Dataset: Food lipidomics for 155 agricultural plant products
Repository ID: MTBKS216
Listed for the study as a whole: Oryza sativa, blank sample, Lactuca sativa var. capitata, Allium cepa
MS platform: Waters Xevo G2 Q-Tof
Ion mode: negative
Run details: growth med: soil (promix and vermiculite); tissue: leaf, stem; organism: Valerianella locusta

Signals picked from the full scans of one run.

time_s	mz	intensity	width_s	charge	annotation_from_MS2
210	746.494	5.9e3	6	-
210	808.487	4.0e3	9	-
210	819.507	1.8e3	10	1
210	938.584	1.0e3	7	-
212	741.473	1.3e5	10	1
212	831.504	2.7e4	8	1	PI 34:3, C43H77O13P [M-H]-
212	1487.975	2.3e4	11	-
212	1485.962	1.4e4	7	-
212	1490.982	3.5e3	9	1
214	841.512	2.6e3	9	-
216	822.530	3.5e4	7	1	PC 36:6, C44H76NO8P [M+HCOO]-
216	767.490	1.9e3	9	-
218	743.487	1.1e5	7	1
218	734.478	2.7e4	7	1	PE 36:6, C41H70NO8P [M-H]-
218	957.581	3.8e3	11	1
218	717.473	2.4e3	5	-
218	843.418	2.0e3	11	1
218	1521.015	1.6e3	7	-
218	718.466	1.2e3	13	-
219	730.548	1.7e4	6	-	C40H77NO10 [M-H]-
219	707.467	1.6e4	9	-	C40H68O8P-
219	1476.045	1.3e4	7	-
219	777.557	1.1e4	6	1
221	747.504	2.7e3	13	1
221	1494.006	2.5e3	6	-
221	807.527	2.2e3	15	-
223	682.460	1.7e3	11	-
223	798.533	1.7e3	16	-
225	836.527	5.5e3	8	1
225	760.558	5.4e3	10	-
225	823.545	3.9e3	8	-
225	858.553	2.9e3	6	-
225	1518.020	2.3e3	6	-
225	158.976	1.2e3	16	-
227	819.532	5.2e5	6	1
227	824.552	3.7e4	8	1	PC 36:5, C44H78NO8P [M+HCOO]-
227	1520.037	7.1e3	8	-
227	774.531	5.0e3	12	1
227	277.217	4.5e3	8	-
229	736.499	3.9e4	6	1	PE 36:5, C41H72NO8P [M-H]-
229	745.508	2.2e4	10	1	PG 34:2, C40H75O10P [M-H]-
229	683.471	1.4e4	10	-	C38H69O8P [M-H]-
229	843.535	4.2e3	6	-
229	765.526	2.9e3	8	-
231	959.602	1.1e5	6	1
231	719.492	5.9e4	8	1
231	913.596	1.0e4	6	-
231	709.487	8.0e3	8	1
231	1494.022	2.4e3	6	-
233	795.533	2.1e4	6	1
233	1470.036	2.1e3	10	-
235	803.559	2.8e3	12	-
237	800.549	7.8e4	8	1	PC 34:3, C42H78NO8P [M+HCOO]-
237	721.505	2.7e4	8	1	PG 32:0, C38H75O10P [M-H]-
237	1582.113	1.4e3	12	-
239	821.545	4.5e4	8	1
239	712.495	4.1e4	8	1	PE 34:3, C39H72NO8P [M-H]-
239	826.563	4.0e4	10	1
239	383.353	5.1e3	6	1
239	1490.050	2.2e3	8	-
239	741.524	1.6e3	12	-
239	1463.026	9.9e2	14	1
241	738.509	4.2e4	10	1	PE 36:4, C41H74NO8P [M-H]-
241	747.521	2.0e4	8	1	PG 34:1, C40H77O10P [M-H]-
241	685.486	1.0e4	8	1	C38H70O8P-
241	973.616	4.7e3	12	1
241	767.533	2.1e3	10	-
241	733.503	2.1e3	8	-
243	962.616	5.7e3	12	-
245	598.509	1.6e4	7	1	C35H68NO6-
245	847.560	4.0e3	11	-
245	615.499	3.2e3	9	-
245	777.554	1.1e3	12	-
245	711.496	9.8e2	11	-
247	764.524	2.0e3	8	-
247	776.540	1.7e3	16	-
247	853.585	9.4e2	11	-
248	797.545	2.9e4	7	1
248	814.556	3.1e3	14	-
248	1561.121	2.4e3	12	-
248	787.518	1.8e3	7	-
248	836.563	1.0e3	4	1
249	802.563	7.9e4	8	1
249	918.647	1.6e3	7	1
249	816.574	1.5e3	8	-
249	1556.112	1.3e3	5	-
250	742.541	3.3e3	19	-
250	1472.088	2.5e3	7	-
250	1467.055	1.8e3	8	1
252	714.510	4.3e4	7	1	PE 34:2, C39H74NO8P [M-H]-
252	987.628	2.4e4	6	1
252	823.562	1.4e4	6	1
252	747.521	6.0e3	6	1
252	1493.075	1.5e3	6	1
254	600.526	2.3e3	4	-
254	941.628	1.8e3	7	1
257	1586.150	1.0e3	6	1
258	749.534	1.9e4	6	1	PG 34:0, C40H79O10P [M-H]-
258	840.551	2.7e3	5	-
258	963.629	2.7e3	6	-
258	841.544	2.2e3	6	-
258	819.550	1.8e3	9	1
258	719.484	1.4e3	12	-
258	886.596	1.2e3	12	-
260	828.576	1.8e4	13	1
260	740.527	1.4e4	9	1	PE 36:3, C41H76NO8P [M-H]-
260	932.661	5.8e3	9	-
260	178.842	4.3e3	10	-
260	967.511	3.5e3	9	-
260	766.538	3.1e3	5	-
260	713.514	2.7e3	7	-
260	176.844	2.5e3	12	-
260	792.534	2.3e3	10	1
260	180.840	2.1e3	9	-
260	818.558	2.1e3	7	-
260	768.557	1.6e3	10	-
260	983.516	1.6e3	11	1
260	158.975	1.4e3	10	-
260	100.933	1.2e3	10	-
262	799.560	1.3e4	5	-
262	801.551	4.5e3	10	-
262	817.566	3.8e3	7	-
262	812.556	1.6e3	10	-
262	855.594	1.2e3	5	-
262	100.937	9.1e2	12	-
264	1001.643	1.4e3	6	1
264	728.528	1.0e3	11	1
265	970.510	2.7e3	14	-
266	968.513	4.8e3	14	-
266	941.484	2.0e3	7	-
266	1260.860	1.8e3	4	-
266	989.646	1.0e3	8	1
266	995.523	9.2e2	7	1
267	951.514	4.4e5	6	1
267	965.528	1.2e4	6	1
267	943.485	1.4e3	7	1
267	1004.472	1.4e3	7	-
269	1002.540	1.4e3	8	-
269	1003.474	1.2e3	8	-
269	197.809	1.0e3	8	-
270	1065.488	7.0e3	8	1
270	969.516	3.1e3	16	-
270	990.539	3.0e3	8	1
271	989.540	2.5e3	8	-
272	804.578	7.3e3	13	1
273	1011.535	5.4e3	6	1
273	825.575	5.3e3	6	1
273	815.544	1.2e3	4	-
273	739.526	1.2e3	6	1
273	816.554	1.1e3	4	-
274	946.676	1.9e3	5	1
274	842.586	1.6e3	7	-
274	1014.537	9.7e2	9	-
276	1015.659	1.3e4	5	1
276	742.542	4.3e3	7	1
276	832.599	2.2e3	9	-
278	505.429	1.8e3	7	-
278	882.557	9.8e2	4	1
279	830.593	1.3e4	9	1	PC 36:2, C44H84NO8P [M+HCOO]-
279	581.529	3.4e3	6	-
279	176.843	3.0e3	10	-
279	844.601	1.1e3	9	-
279	158.976	1.1e3	14	-
280	367.358	7.6e4	5	1
280	735.727	3.7e3	4	-
280	801.565	2.0e3	5	-
280	467.287	1.9e3	6	-
281	486.260	1.7e3	4	1
281	671.461	9.1e2	7	-
282	1273.874	1.3e4	5	1
282	660.537	1.2e3	6	-
282	197.809	1.1e3	6	-
284	951.514	7.7e4	5	1
284	1066.497	3.9e3	5	-
284	968.506	3.7e3	6	1
284	1067.484	3.5e3	5	-
284	990.536	2.5e3	4	-
284	942.488	2.2e3	6	-
284	941.485	2.2e3	7	-
284	991.522	2.1e3	6	1
284	965.528	1.7e3	5	1
284	989.538	1.6e3	4	-
284	774.605	1.5e3	8	1
284	1068.506	1.1e3	6	-
287	768.557	4.9e3	5	1
287	741.543	9.7e2	5	-
288	860.648	1.2e4	5	1
288	850.621	5.7e3	7	1
288	814.646	5.5e3	5	1
288	877.638	3.4e3	5	1
288	974.626	2.4e3	4	1
288	912.606	1.1e3	6	-
291	856.610	1.3e4	10	1	PC 38:3, C46H86NO8P [M+HCOO]-
291	471.386	1.1e4	6	1
291	178.843	4.1e3	8	-
291	1017.678	2.5e3	5	-
291	846.575	1.7e3	9	1
291	998.528	1.3e3	10	-
292	180.840	2.0e3	6	-
292	519.442	1.4e3	4	-
